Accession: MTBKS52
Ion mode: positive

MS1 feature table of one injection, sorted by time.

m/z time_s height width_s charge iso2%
273.167 1006 4.5e1 15 - -
702.681 1006 3.5e1 10 - -
651.654 1006 3.4e1 4 - -
534.506 1006 3.1e1 4 - -
657.607 1006 2.4e1 8 - -
650.660 1006 5.4e1 6 - -
538.528 1006 4.3e1 3 - -
567.565 1006 3.8e1 13 - -
694.714 1006 3.3e1 6 - -
686.653 1006 3.0e1 5 - -
539.530 1006 2.9e1 9 - -
586.530 1006 2.6e1 5 - -
355.285 1006 2.5e1 7 - -
722.749 1006 2.2e1 5 - -
562.526 1007 5.3e1 10 - -
678.675 1007 4.9e1 12 - -
273.170 1007 4.6e1 10 - -
644.619 1007 4.4e1 4 - -
659.622 1007 3.5e1 9 - -
665.659 1007 3.0e1 5 - -
714.678 1007 2.7e1 8 - -
572.525 1007 2.3e1 4 - -
621.610 1007 4.3e1 13 - -
577.533 1007 3.5e1 8 - -
647.629 1007 3.0e1 4 - -
686.641 1007 2.9e1 6 - -
560.523 1007 2.7e1 5 - -
525.525 1007 2.5e1 4 - -
469.918 1007 2.3e1 6 - -
710.655 1007 2.1e1 6 - -
590.564 1008 7.1e1 33 - -
609.613 1008 5.1e1 7 - -
644.607 1008 4.5e1 17 - -
605.569 1008 4.1e1 8 - -
633.620 1008 3.7e1 5 - -
537.508 1008 2.8e1 8 - -
520.480 1008 2.5e1 3 - -
730.716 1008 2.4e1 5 - -
622.628 1008 7.0e1 12 - -
582.601 1008 5.9e1 3 - -
576.549 1008 5.2e1 12 - -
692.683 1008 3.8e1 5 - -
565.550 1008 3.5e1 7 - -
399.309 1008 3.4e1 5 - -
579.562 1008 3.4e1 5 - -
670.616 1008 3.4e1 4 - -
600.545 1008 3.2e1 7 - -
415.282 1008 2.8e1 7 - -
675.652 1008 2.7e1 4 - -
641.569 1008 2.7e1 7 - -
573.517 1008 2.6e1 6 - -
508.483 1008 2.6e1 8 - -
555.561 1008 2.0e1 5 - -
662.650 1009 5.7e1 16 - -
634.629 1009 5.6e1 5 - -
536.514 1009 4.1e1 9 - -
430.917 1009 2.7e1 5 - -
102.088 1009 2.6e1 5 - -
494.478 1009 2.1e1 5 - -
595.584 1009 3.5e1 5 - -
585.519 1009 2.8e1 5 - -
584.612 1009 2.4e1 13 - -
580.577 1010 7.0e1 25 - -
664.669 1010 5.5e1 19 - -
688.661 1010 4.3e1 5 - -
677.666 1010 2.9e1 6 - -
510.496 1010 2.6e1 8 - -
622.619 1010 6.9e1 14 - -
638.652 1010 5.3e1 5 - -
658.621 1010 3.8e1 5 - -
606.594 1011 7.6e1 34 - -
637.649 1011 4.4e1 10 - -
621.595 1011 4.0e1 3 - -
522.493 1011 3.9e1 4 - -
590.566 1011 6.1e1 4 - -
630.592 1011 5.5e1 20 - -
631.584 1011 3.7e1 7 - -
601.535 1011 2.3e1 4 - -
621.441 1012 4.6e1 8 - -
577.541 1012 4.3e1 16 - -
589.552 1012 3.4e1 5 - -
855.206 1012 3.0e1 6 - -
665.651 1012 2.7e1 3 - -
629.566 1012 2.5e1 7 - -
857.201 1012 2.3e1 4 - -
574.535 1012 4.2e1 6 - -
765.497 1012 2.5e1 4 - -
680.721 1012 2.5e1 5 - -
301.143 1012 2.0e1 6 - -
822.512 1012 1.9e1 4 - -
359.233 1012 1.9e1 12 - -
570.593 1013 3.2e1 10 - -
532.473 1013 2.3e1 5 - -
712.680 1013 2.2e1 8 - -
610.623 1013 5.8e1 18 1 -
660.645 1013 5.4e1 13 - -
633.611 1013 4.1e1 8 - -
603.556 1013 3.6e1 15 - -
534.500 1013 2.6e1 7 - -
338.343 1013 2.2e1 5 - -
